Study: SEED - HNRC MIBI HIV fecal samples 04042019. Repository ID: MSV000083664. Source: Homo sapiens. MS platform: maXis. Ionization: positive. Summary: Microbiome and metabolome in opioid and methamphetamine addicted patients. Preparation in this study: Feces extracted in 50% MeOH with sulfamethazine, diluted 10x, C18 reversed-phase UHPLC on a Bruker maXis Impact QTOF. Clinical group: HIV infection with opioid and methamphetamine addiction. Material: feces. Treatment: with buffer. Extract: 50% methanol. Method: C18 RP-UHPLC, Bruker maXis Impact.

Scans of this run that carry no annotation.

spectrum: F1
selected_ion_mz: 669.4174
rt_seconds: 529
mz_array: [669.4214, 667.4027, 667.9083, 191.1053, 355.2617]
intensity_array: [999, 203, 199, 31, 31]

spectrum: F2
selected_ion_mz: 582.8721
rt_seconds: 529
mz_array: [581.3668, 582.8708, 580.3537, 580.8600, 558.0133, 397.3700, 481.3104]
intensity_array: [999, 218, 107, 60, 40, 17, 17]

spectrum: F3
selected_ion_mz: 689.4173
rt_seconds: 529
mz_array: [689.4161, 233.1901, 686.9385, 311.1801, 687.4400, 686.4484, 165.0895, 407.2111, 117.0918, 357.2746, 277.2201, 257.1372, 278.2198, 377.2270, 355.2096, 659.4121, 147.0776, 333.1947, 282.2802, 299.2634, 133.0954]
intensity_array: [999, 38, 33, 29, 28, 28, 24, 23, 22, 20, 19, 19, 19, 19, 18, 17, 17, 15, 14, 14, 14]

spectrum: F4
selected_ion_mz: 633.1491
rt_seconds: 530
mz_array: [633.1506, 357.0672, 355.0651, 225.0429, 301.0555, 356.0710, 373.1012, 299.0607, 223.0617, 285.0081, 630.3693, 358.0688, 224.0620, 300.0605, 281.0499, 149.0408, 371.0998, 431.0837, 287.0089, 266.9911, 359.0301, 341.0158, 226.0594, 342.0173, 622.1514, 73.0469, 283.0417, 269.9887, 268.9913, 631.3712, 362.0257, 282.0516, 207.0337, 361.0240, 329.2536, 374.0845]
intensity_array: [999, 224, 99, 77, 72, 71, 59, 58, 57, 52, 49, 48, 42, 41, 40, 36, 36, 34, 31, 30, 30, 30, 30, 27, 27, 25, 25, 24, 23, 23, 22, 22, 21, 21, 20, 20]

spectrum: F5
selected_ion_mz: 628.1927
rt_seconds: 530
mz_array: [625.3917, 355.0701, 223.0628, 626.3939, 299.0606, 356.0685, 285.0101, 281.0502, 371.1001, 359.0292, 225.0421, 266.9985, 300.0609, 357.0714, 224.0625, 286.0070, 341.0189, 207.0313, 73.0482, 297.0808, 360.0246, 372.1002, 149.0440, 301.0612, 226.0479, 342.0172, 147.0649, 430.0877, 373.0879, 625.3035, 282.0486, 429.0894, 358.0673, 287.0022, 184.8866, 361.0241]
intensity_array: [999, 982, 549, 443, 377, 315, 245, 211, 209, 205, 183, 179, 155, 135, 110, 105, 104, 97, 88, 88, 88, 71, 68, 68, 67, 67, 57, 53, 51, 49, 47, 46, 45, 41, 36, 36]

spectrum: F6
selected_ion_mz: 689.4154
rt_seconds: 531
mz_array: [689.4153, 686.9453, 121.0658, 234.1908, 687.4467]
intensity_array: [999, 49, 46, 37, 34]

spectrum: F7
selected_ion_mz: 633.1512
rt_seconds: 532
mz_array: [633.1482, 357.0674, 630.3679, 224.0658, 285.0110, 301.0592, 630.9012, 223.0595, 630.8549, 300.0598, 165.0928, 281.0506, 233.1966, 299.0699, 266.9990, 630.4197, 631.4539, 356.0713, 73.0471, 361.0306, 121.0646, 225.0565, 226.0438]
intensity_array: [999, 254, 203, 156, 124, 113, 109, 103, 82, 77, 75, 75, 67, 64, 60, 55, 55, 54, 53, 53, 52, 51, 48]

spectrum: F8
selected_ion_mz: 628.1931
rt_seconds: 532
mz_array: [625.3945, 626.3946, 355.0689, 223.0618, 285.0082, 356.0714, 371.0991, 299.0616, 357.0672, 359.0273, 281.0497, 225.0416, 300.0597, 341.0163, 224.0656, 625.0334, 624.8815, 372.0976, 226.0431, 147.0804, 167.0518, 207.0332, 268.0002, 360.0291, 430.0898, 73.0482, 429.0864, 432.0865, 373.0928, 301.0598, 266.9957, 149.0439, 297.0824, 374.0911, 285.9996]
intensity_array: [999, 477, 293, 239, 165, 148, 114, 112, 112, 105, 102, 102, 82, 69, 60, 56, 52, 51, 41, 34, 33, 32, 32, 32, 31, 29, 29, 27, 26, 25, 25, 25, 25, 23, 22]

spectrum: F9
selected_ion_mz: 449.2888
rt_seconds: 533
mz_array: [449.2874, 165.0908, 184.8872]
intensity_array: [999, 137, 36]

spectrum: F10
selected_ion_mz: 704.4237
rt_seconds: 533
mz_array: [704.4216, 233.1901, 184.0726, 277.2165, 451.2343, 407.2013, 566.5472, 285.8073, 495.2552, 519.3271, 701.5082, 133.0865, 452.2398, 271.1556, 177.1239, 645.3981, 651.4203, 89.0619, 419.2216, 667.8962]
intensity_array: [999, 48, 41, 40, 36, 35, 27, 19, 19, 17, 17, 15, 15, 14, 14, 14, 13, 13, 13, 13]

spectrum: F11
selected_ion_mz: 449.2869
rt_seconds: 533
mz_array: [449.2874, 165.0905, 184.8899, 186.0851]
intensity_array: [999, 115, 32, 28]

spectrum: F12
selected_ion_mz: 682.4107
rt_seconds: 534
mz_array: [682.4084, 407.2030, 277.2155, 233.1918, 121.0637, 363.1763, 165.0886, 451.2345, 495.2619, 452.2302, 645.3986, 147.0804, 645.8869]
intensity_array: [999, 37, 36, 25, 21, 19, 15, 15, 14, 13, 13, 12, 11]

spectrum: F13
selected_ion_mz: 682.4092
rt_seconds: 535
mz_array: [682.4086, 233.1883, 277.2170, 407.2062, 121.0633, 363.1722, 147.0785, 601.3682, 165.0931, 275.2389, 321.2375, 645.8846]
intensity_array: [999, 54, 35, 34, 33, 24, 24, 19, 15, 14, 14, 13]

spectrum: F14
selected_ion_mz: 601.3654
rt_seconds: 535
mz_array: [601.3623, 598.4030, 599.4636, 598.4446, 233.1900, 598.8947, 277.2175, 234.1949, 319.2238, 121.0638, 311.1766, 147.0806]
intensity_array: [999, 32, 32, 27, 26, 24, 20, 17, 15, 13, 13, 12]

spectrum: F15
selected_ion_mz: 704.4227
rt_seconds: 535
mz_array: [704.4229, 277.2152, 306.2823, 355.2621, 643.4265, 660.4050, 184.0726, 407.2063, 149.0946, 661.4006]
intensity_array: [999, 170, 124, 122, 76, 73, 64, 63, 55, 54]

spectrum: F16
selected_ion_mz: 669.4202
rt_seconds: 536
mz_array: [669.4207, 667.4039, 667.9051, 609.4124, 525.5009, 610.0732, 233.1881, 609.7553, 277.2191]
intensity_array: [999, 162, 89, 46, 32, 32, 29, 29, 27]

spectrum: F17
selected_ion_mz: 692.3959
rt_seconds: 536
mz_array: [355.2629, 692.3937, 356.2647, 373.2742, 660.4009, 319.2388, 337.2573, 660.9017, 277.2197, 357.2814, 661.4088, 283.2630, 233.1904, 121.0653, 374.2809, 265.2558, 227.1454, 131.0708, 207.1373, 245.1518, 669.4089, 184.8903, 320.2544, 80.9483, 149.0943, 209.1529, 690.3792, 215.1722, 637.3917]
intensity_array: [999, 717, 314, 100, 98, 69, 69, 68, 52, 41, 40, 39, 38, 34, 33, 32, 31, 30, 30, 30, 30, 30, 28, 28, 27, 27, 27, 26, 26]

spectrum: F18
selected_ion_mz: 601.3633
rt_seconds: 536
mz_array: [601.3629, 599.4190, 277.2217, 233.1897, 121.0673, 262.2575, 598.3985, 242.8475]
intensity_array: [999, 19, 19, 18, 16, 15, 15, 13]

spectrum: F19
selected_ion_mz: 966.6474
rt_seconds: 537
mz_array: [966.6485, 254.2153, 963.6111, 945.6654, 964.6374, 599.4326, 946.6783, 255.2126, 962.6312]
intensity_array: [999, 19, 17, 17, 14, 11, 11, 10, 9]

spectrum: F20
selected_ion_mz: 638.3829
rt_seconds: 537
mz_array: [638.3838, 407.2019, 233.1900, 581.3732, 635.1440, 408.2109, 277.2221, 635.4078, 187.1481, 636.1509, 109.1012, 133.0857, 451.2395, 602.3737, 279.2371, 363.1840, 93.0716, 133.1017, 582.3646, 89.0620, 147.0819, 327.2199, 600.4407, 495.2594]
intensity_array: [999, 22, 19, 17, 16, 15, 15, 13, 13, 13, 13, 13, 12, 12, 12, 12, 12, 12, 11, 10, 10, 10, 10, 10]

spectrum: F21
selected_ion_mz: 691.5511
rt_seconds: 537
mz_array: [355.2619, 356.2664, 373.2766, 337.2548, 661.4019, 245.1521, 660.9028, 89.0593, 357.2787, 242.8430, 247.2432, 199.1462, 233.1940]
intensity_array: [999, 232, 76, 68, 64, 48, 41, 40, 38, 37, 36, 35, 33]

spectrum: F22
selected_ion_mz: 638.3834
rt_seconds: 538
mz_array: [638.3829, 363.1808, 635.1464, 165.0901, 599.4311, 277.2182, 451.2280, 233.1864, 600.4285, 408.2026, 601.3539, 177.1261, 407.2090, 279.2266, 121.0640]
intensity_array: [999, 26, 24, 24, 22, 20, 19, 19, 18, 16, 14, 14, 13, 13, 11]

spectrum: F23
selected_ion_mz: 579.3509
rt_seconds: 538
mz_array: [579.3495, 277.2145, 233.1908, 81.0702, 135.1145]
intensity_array: [999, 29, 27, 16, 15]

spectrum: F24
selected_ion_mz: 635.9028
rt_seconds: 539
mz_array: [633.1431, 634.1431, 451.2400, 233.1909, 121.0678, 495.2657, 191.1412, 128.9537, 165.0896, 599.4192]
intensity_array: [999, 804, 463, 404, 371, 338, 330, 301, 298, 279]

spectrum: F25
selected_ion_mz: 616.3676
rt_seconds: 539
mz_array: [616.3689, 540.0091, 558.0157, 477.9873, 277.2151, 393.9715, 457.9882, 373.9595, 475.9946, 415.9726, 413.9786, 233.1881, 455.9932, 351.9623, 331.9518, 165.0893, 290.9293, 291.9458, 121.0646, 407.2073, 537.3423, 177.1127, 581.3556, 125.9906, 269.9393, 451.2323, 539.9309, 363.1791]
intensity_array: [999, 127, 55, 38, 38, 31, 30, 29, 27, 25, 24, 24, 22, 22, 21, 21, 21, 20, 18, 16, 16, 16, 13, 11, 11, 11, 10, 10]

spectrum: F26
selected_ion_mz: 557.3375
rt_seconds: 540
mz_array: [557.3367, 184.8913, 407.2004, 121.0642, 95.0859, 355.0733, 554.8676, 233.1883, 277.2150]
intensity_array: [999, 27, 21, 21, 20, 19, 19, 18, 18]

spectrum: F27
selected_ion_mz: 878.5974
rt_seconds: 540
mz_array: [878.5964, 254.2132, 255.2144, 599.4321, 857.6085, 554.5130, 858.6237, 874.5735]
intensity_array: [999, 20, 16, 8, 7, 6, 6, 5]

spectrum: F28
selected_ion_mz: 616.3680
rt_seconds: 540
mz_array: [616.3687, 540.0062, 558.0190, 477.9901, 455.9856, 475.9913, 233.1888, 331.9514, 351.9634, 393.9720, 415.9709, 457.9796, 277.2151, 269.9364, 291.9391, 407.2039, 413.9816, 354.9427, 289.9408, 333.9465, 519.9939, 121.0628, 363.1764, 416.9475, 613.3268, 613.4340, 395.9621]
intensity_array: [999, 263, 106, 95, 66, 57, 55, 53, 52, 49, 47, 35, 31, 30, 27, 27, 26, 24, 22, 21, 21, 19, 18, 18, 16, 16, 16]

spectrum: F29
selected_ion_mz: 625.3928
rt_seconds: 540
mz_array: [622.0290, 623.0323, 540.0067, 625.3920, 477.9900, 558.0179, 475.9946, 393.9707, 541.0070, 455.9898, 413.9762, 415.9732, 331.9552, 559.0165, 289.9442, 478.9878, 457.9802]
intensity_array: [999, 259, 137, 92, 59, 43, 29, 28, 25, 23, 22, 16, 14, 13, 12, 11, 11]

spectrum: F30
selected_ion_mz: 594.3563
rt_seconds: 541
mz_array: [594.3547, 165.0912, 363.1794, 277.2152, 236.2440, 233.1873, 124.0881, 451.2314, 581.3531, 417.3505, 408.1886, 346.7867]
intensity_array: [999, 31, 26, 26, 23, 21, 19, 17, 17, 16, 15, 15]
